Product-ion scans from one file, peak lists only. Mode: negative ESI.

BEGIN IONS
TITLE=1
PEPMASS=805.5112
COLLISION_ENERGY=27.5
59.0138 4
61.9883 6
71.0138 2
89.0245 2
101.0246 3
195.1389 8
223.1339 5
253.0927 16
275.2013 6
293.2122 100
294.2154 11
END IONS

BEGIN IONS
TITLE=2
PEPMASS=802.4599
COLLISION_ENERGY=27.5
61.9883 100
END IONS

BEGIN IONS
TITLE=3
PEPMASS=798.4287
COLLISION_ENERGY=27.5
61.9883 100
END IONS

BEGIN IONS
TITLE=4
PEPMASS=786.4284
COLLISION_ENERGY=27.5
61.9883 100
END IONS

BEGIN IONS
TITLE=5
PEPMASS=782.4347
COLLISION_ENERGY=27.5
61.9883 100
END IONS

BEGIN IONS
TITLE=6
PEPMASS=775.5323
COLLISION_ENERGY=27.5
61.9883 100
END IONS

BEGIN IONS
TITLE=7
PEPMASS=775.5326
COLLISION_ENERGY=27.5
61.9883 100
END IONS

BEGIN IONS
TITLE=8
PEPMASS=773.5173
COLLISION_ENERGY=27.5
61.9883 100
END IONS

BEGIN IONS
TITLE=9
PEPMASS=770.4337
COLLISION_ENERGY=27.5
61.9883 100
END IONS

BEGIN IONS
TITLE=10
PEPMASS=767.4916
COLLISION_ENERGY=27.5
60.9931 16
88.0041 2
88.9881 100
89.0245 6
233.1177 2
263.1287 14
END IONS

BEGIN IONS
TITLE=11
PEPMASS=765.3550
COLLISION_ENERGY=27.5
60.9931 18
61.9884 4
87.0089 3
88.0041 5
88.9882 100
89.0245 25
397.1349 4
END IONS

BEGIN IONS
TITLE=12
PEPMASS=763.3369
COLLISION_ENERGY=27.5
61.9883 3
99.9259 12
116.9287 100
117.9288 5
END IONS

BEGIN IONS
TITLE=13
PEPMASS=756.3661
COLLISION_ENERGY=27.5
61.9884 100
END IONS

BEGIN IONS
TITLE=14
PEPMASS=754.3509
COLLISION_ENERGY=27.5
61.9883 100
END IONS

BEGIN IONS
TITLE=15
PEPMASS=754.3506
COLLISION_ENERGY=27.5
61.9883 100
END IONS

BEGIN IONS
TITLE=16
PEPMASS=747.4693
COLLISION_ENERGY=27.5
233.1547 100
234.1581 9
277.2173 5
END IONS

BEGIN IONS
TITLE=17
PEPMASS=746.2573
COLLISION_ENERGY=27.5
61.9884 100
233.0855 3
683.2611 5
END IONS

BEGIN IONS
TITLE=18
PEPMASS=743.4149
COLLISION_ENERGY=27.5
59.0140 9
61.9883 100
78.9591 74
96.9695 9
116.9294 7
152.9960 30
162.8572 5
208.2630 6
211.1344 11
277.2167 16
279.2342 6
285.9868 5
295.2284 16
297.7536 6
396.2697 6
404.3188 6
431.2213 13
447.2144 9
465.2249 8
469.3203 7
487.9666 6
518.1011 6
590.7189 8
716.0193 6
END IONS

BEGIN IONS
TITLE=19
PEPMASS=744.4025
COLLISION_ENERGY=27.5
61.9883 100
END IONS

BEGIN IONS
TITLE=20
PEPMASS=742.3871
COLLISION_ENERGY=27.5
61.9883 100
277.2169 2
END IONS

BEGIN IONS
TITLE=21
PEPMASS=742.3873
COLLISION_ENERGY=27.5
61.9883 100
209.1185 4
277.2173 3
END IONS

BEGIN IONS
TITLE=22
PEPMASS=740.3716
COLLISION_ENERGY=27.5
61.9883 100
END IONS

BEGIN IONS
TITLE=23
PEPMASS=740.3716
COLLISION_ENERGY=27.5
61.9883 100
END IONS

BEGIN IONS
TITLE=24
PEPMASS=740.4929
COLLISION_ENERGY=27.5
61.9883 100
END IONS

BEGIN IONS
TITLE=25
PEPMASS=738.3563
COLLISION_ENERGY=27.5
61.9883 100
END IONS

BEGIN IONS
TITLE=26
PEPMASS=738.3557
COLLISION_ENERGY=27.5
61.9883 100
END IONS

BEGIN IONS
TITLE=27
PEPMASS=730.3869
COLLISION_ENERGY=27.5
61.9883 100
END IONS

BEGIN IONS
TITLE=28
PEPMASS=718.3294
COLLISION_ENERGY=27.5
61.9883 100
END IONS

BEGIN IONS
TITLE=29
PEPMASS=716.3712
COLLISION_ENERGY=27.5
61.9883 100
END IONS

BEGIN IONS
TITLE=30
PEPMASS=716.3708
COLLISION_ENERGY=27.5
61.9883 100
233.1546 2
END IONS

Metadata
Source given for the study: Laurus nobilis
Acquired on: Q Exactive
Data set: Reference metabolome of Laurus nobilis, several tissues, redundant spectra removed
